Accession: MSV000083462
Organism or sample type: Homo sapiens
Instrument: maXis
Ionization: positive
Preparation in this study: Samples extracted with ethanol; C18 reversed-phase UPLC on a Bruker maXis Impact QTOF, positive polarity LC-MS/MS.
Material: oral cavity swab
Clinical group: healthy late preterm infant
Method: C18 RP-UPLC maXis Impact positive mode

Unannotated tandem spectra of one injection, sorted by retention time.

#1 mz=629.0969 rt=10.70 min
strong (>30%): 629.0967
medium (5-30%): 117.0907 174.0722 203.0932 232.1136 249.0645 317.1722 389.2520 409.2692 447.2945 505.3349 563.3760 621.4216
weak (<5%): 175.1337 438.2860 467.3098 496.3335 622.4219

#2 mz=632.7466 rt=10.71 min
strong (>30%): 629.0950 629.4304 629.7654
medium (5-30%): 155.0783 174.0729 203.0931 232.1148 247.0481 249.0628 307.1056 317.1744 365.1477 423.1870 481.2298 505.3351 563.3737 621.4158 630.0988

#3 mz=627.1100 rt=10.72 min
strong (>30%): 117.0914 174.0716 175.1333 203.0924 232.1136 249.0637 261.1345 313.1995 317.1728 380.2469 389.2514 409.2691 438.2902 447.2927 505.3359 563.3773 621.4187 624.0315

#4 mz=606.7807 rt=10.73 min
strong (>30%): 87.0440 99.0803 115.0741 117.0914 175.1338
medium (5-30%): 108.0853 133.9747 157.1229 166.1278 177.1306 233.1758 319.1829 411.3701 474.3085 604.4612

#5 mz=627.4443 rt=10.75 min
strong (>30%): 117.0916 174.0724 175.1346 203.0927 232.1145 261.1361 313.1984 331.2102 380.2476 389.2507 409.2675 438.2890 447.2932 467.3088 496.3308 505.3347 563.3779 621.4204

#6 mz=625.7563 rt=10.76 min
strong (>30%): 389.2523 447.2933 505.3339 563.3745 621.4174 622.0287 623.0314
medium (5-30%): 117.0912 175.1335 203.0923 232.1141 380.2483 409.2679 438.2913 467.3090 496.3329 540.0067 624.0355

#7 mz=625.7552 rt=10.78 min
strong (>30%): 447.2919 622.0286 623.0325
medium (5-30%): 117.0912 175.1335 203.0945 232.1174 331.2099 380.2442 389.2498 409.2677 438.2880 467.3096 496.3344 505.3362 563.3770 621.4211 624.0357

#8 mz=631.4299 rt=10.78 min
strong (>30%): 628.7617 629.0959 629.4301
medium (5-30%): 174.0725 203.0941 563.3762 621.4182 629.7662
weak (<5%): 232.1137 249.0650 307.1048 365.1472 423.1897 447.2942 505.3361

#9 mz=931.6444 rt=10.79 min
strong (>30%): 931.6469
medium (5-30%): 99.0805 117.0915 157.1051 175.1330 186.1248 233.1753 389.2530 447.2928 505.3360 563.3754 621.4182 679.4612 737.5009 738.5067 795.5439 853.5880
weak (<5%): 215.1492

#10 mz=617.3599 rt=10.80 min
strong (>30%): 87.0453 99.0817 108.0859 115.0765 117.0919 157.1238 175.1336 219.1755 233.1756 259.1714 331.2098 389.2537 447.2935 505.3345 540.0081 563.3746
medium (5-30%): 137.1080 477.9872

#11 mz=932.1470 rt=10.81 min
strong (>30%): 932.1475
medium (5-30%): 99.0805 117.0918 157.1222 175.1335 186.1252 389.2519 447.2917 505.3329 563.3732 621.4172 679.4570 737.5054 795.5374 853.5821
weak (<5%): 157.1037 911.6247 929.6681

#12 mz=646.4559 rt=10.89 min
strong (>30%): 115.0742 117.0912 174.0739 175.1328 186.1249 337.1057 380.2469 389.2490 409.2635 438.2856 445.2786 447.2932 467.3099 496.3343 505.3349 563.3753 621.4200 622.4204
